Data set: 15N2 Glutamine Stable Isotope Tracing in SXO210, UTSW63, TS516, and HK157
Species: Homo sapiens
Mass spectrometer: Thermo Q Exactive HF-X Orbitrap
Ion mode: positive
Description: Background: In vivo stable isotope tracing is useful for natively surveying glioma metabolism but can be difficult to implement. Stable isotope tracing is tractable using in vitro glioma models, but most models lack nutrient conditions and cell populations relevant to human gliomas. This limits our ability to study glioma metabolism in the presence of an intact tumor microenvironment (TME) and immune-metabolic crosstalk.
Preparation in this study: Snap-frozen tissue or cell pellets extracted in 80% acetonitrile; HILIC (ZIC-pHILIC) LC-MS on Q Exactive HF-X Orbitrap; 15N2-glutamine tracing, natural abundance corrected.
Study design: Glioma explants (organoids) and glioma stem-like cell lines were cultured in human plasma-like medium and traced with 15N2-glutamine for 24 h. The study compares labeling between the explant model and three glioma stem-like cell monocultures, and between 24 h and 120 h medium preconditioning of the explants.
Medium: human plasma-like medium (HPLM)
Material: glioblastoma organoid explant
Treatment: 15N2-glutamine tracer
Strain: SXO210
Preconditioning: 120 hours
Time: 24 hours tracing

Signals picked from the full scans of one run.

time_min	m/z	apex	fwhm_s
7.67	258.110	2.3e8	9
7.67	132.074	3.0e7	8
7.67	133.074	1.8e7	12
7.67	132.105	1.4e7	8
7.67	132.073	7.8e6	11
7.67	280.091	5.9e6	9
7.67	132.068	5.0e6	10
7.67	389.179	4.6e6	8
7.67	515.212	2.2e6	7
7.69	133.080	1.1e8	12
7.69	263.146	4.7e7	9
7.69	132.049	1.4e7	11
7.69	114.066	7.7e6	16
7.69	132.084	5.8e6	9
7.69	132.064	4.5e6	7
7.69	131.678	2.1e6	13
7.69	132.477	2.0e6	8
7.71	132.080	3.1e7	11
7.73	132.079	4.9e7	8
7.73	132.105	1.3e7	14
7.73	120.065	6.5e6	9
7.75	90.055	4.8e7	9
7.76	126.022	8.9e6	7
7.76	91.052	1.7e6	11
7.78	132.077	2.6e9	12
7.78	106.086	7.8e7	3
7.80	88.076	7.9e6	5
7.82	126.022	1.0e8	5
7.82	110.027	6.0e7	3
7.82	343.164	2.3e6	8
7.82	250.050	1.9e6	6
7.84	106.086	5.5e8	7
7.84	362.083	5.6e6	7
7.84	405.207	1.8e6	7
7.84	361.087	1.7e6	5
7.86	110.027	2.3e8	7
7.86	212.095	8.6e7	8
7.86	92.016	4.1e6	6
7.86	148.004	3.3e6	9
7.88	126.022	1.3e8	6
7.88	90.055	1.8e7	6
7.88	85.041	4.8e6	5
7.88	711.068	1.9e6	6
7.90	149.071	1.2e8	3
7.90	131.047	5.6e7	3
7.90	122.081	6.0e6	8
7.90	106.084	3.7e6	5
7.90	70.065	1.8e6	11
7.93	106.086	5.7e8	7
7.93	147.077	4.9e7	11
7.93	130.050	3.2e7	12
7.93	148.074	2.6e7	11
7.93	84.044	9.1e6	9
7.93	317.173	1.9e6	6
7.95	106.086	6.2e8	11
7.95	88.076	4.6e7	14
7.97	171.052	4.3e6	9
7.97	187.026	3.2e6	8
7.99	150.074	1.2e7	11
7.99	103.065	2.2e6	11
7.99	106.066	2.0e6	9
8.01	107.090	1.0e7	8
8.01	172.073	1.8e6	11
8.03	85.041	4.3e7	7
8.03	132.050	3.5e6	15
8.03	149.074	2.8e6	11
8.09	131.047	8.5e7	7
8.09	88.076	1.6e7	8
8.09	104.071	8.5e6	6
8.11	149.071	1.4e8	6
8.11	118.086	1.0e7	14
8.11	118.061	3.7e6	3
8.12	85.042	1.7e7	10
8.12	76.039	3.9e6	3
8.14	106.086	1.7e8	7
8.14	118.061	4.2e7	3
8.14	90.091	4.2e6	6
8.14	133.061	3.9e6	8
8.14	95.060	2.9e6	17
8.16	76.039	1.1e7	3
8.16	156.077	3.7e6	5
8.20	106.086	5.9e7	5
8.22	118.061	9.3e7	7
8.22	122.081	2.2e7	6
8.22	76.039	2.0e7	8
8.22	150.112	4.8e6	21
8.24	90.091	1.1e7	6
8.24	83.060	3.6e6	22
8.26	106.086	3.9e7	8
8.28	106.050	1.1e7	5
8.28	156.077	7.0e6	9
8.30	118.086	9.2e6	10
8.30	216.063	5.8e6	8
8.31	106.050	1.4e7	6
8.31	104.107	2.9e6	17
8.33	90.091	2.3e7	9
8.33	348.069	3.1e6	7
8.35	86.096	2.0e6	10
8.37	184.073	3.4e8	8
8.37	262.050	2.0e7	8
8.37	206.055	3.6e6	9
8.39	176.103	3.0e7	9
8.39	148.060	2.1e7	3
8.39	159.076	1.4e7	8
8.41	132.077	2.3e7	9
8.41	122.081	1.7e7	5
8.41	130.050	8.1e6	3
8.43	308.091	1.4e8	10
8.43	90.091	2.6e7	10
8.43	84.044	2.4e7	3
8.43	309.088	6.5e6	8
8.43	156.077	4.2e6	7
8.47	330.073	1.8e7	10
8.47	346.046	1.2e7	9
8.48	148.061	3.8e8	7
8.48	84.045	6.5e7	7
8.48	212.095	6.1e7	25
8.48	130.050	6.0e7	7
8.48	149.058	3.6e7	8
8.48	102.055	1.7e7	5
8.48	85.041	5.7e6	6
8.52	162.076	4.4e7	3
8.52	102.055	1.6e7	8
8.52	148.064	3.0e6	8
8.52	144.982	1.9e6	22
8.54	144.066	2.4e7	5
8.56	122.081	2.0e7	7
8.56	213.098	1.9e6	26
8.58	162.076	1.1e8	7
8.58	98.060	6.5e6	8
8.58	116.071	4.2e6	7
8.58	83.060	3.6e6	3
8.58	163.073	3.3e6	5
8.62	90.091	2.2e7	14
8.64	118.086	9.9e6	18
8.64	106.086	4.1e6	18
8.64	83.060	3.2e6	7
8.69	90.092	1.1e7	8
8.71	331.044	3.4e6	11
8.73	122.081	2.3e7	13
8.73	118.086	6.7e6	6
8.75	88.076	2.2e6	6
8.79	212.053	2.2e6	7
8.81	149.023	2.6e6	22
8.83	83.060	3.4e6	15
8.83	315.079	2.4e6	22
8.85	118.086	7.8e6	8
8.85	132.077	6.1e6	15
8.87	90.091	7.5e6	8
8.88	142.027	9.8e6	11
8.90	277.140	3.1e7	9
8.92	234.077	7.9e6	11
8.92	250.051	5.3e6	11
8.94	156.077	1.8e7	68
8.94	203.053	7.9e6	8
8.94	110.071	3.5e6	21
8.94	88.076	2.2e6	5
8.96	122.081	2.7e7	19
8.96	90.091	5.4e6	6
9.02	90.091	5.5e6	5
9.04	150.113	5.1e6	39
9.04	106.086	2.5e6	29
9.04	88.076	2.3e6	8
9.08	110.071	2.9e6	49
9.15	88.076	2.2e6	16
9.17	350.015	1.1e7	8
9.19	315.080	1.8e7	7
9.19	293.098	6.5e6	5
9.25	118.086	6.3e6	5
9.25	114.066	2.3e6	5
9.32	118.086	8.4e6	6
9.34	122.081	2.1e7	9
9.40	132.077	5.1e6	21
9.40	95.060	3.6e6	58
9.48	118.086	1.0e7	10
9.52	83.060	3.1e6	21
9.55	114.066	1.7e6	5
9.59	122.081	2.4e7	18
9.59	88.076	2.6e6	17
9.59	106.086	2.0e6	23
9.61	95.060	4.6e6	25
9.61	144.982	2.1e6	64
9.67	118.086	1.1e7	12
9.77	132.077	4.1e6	29
9.80	156.077	1.2e7	50
9.84	118.086	1.1e7	12
9.84	83.060	3.2e6	12
9.84	104.071	2.0e6	33
9.86	315.079	2.5e6	8
9.86	127.039	1.8e6	8
9.92	83.060	3.0e6	5
10.02	118.086	9.6e6	9
10.05	95.060	4.3e6	3
10.09	144.982	1.9e6	33
10.11	122.081	2.4e7	13
10.11	118.086	1.1e7	8
10.11	95.060	4.7e6	28
10.11	88.076	2.5e6	12
10.11	112.087	2.2e6	54
10.13	110.071	2.4e6	25
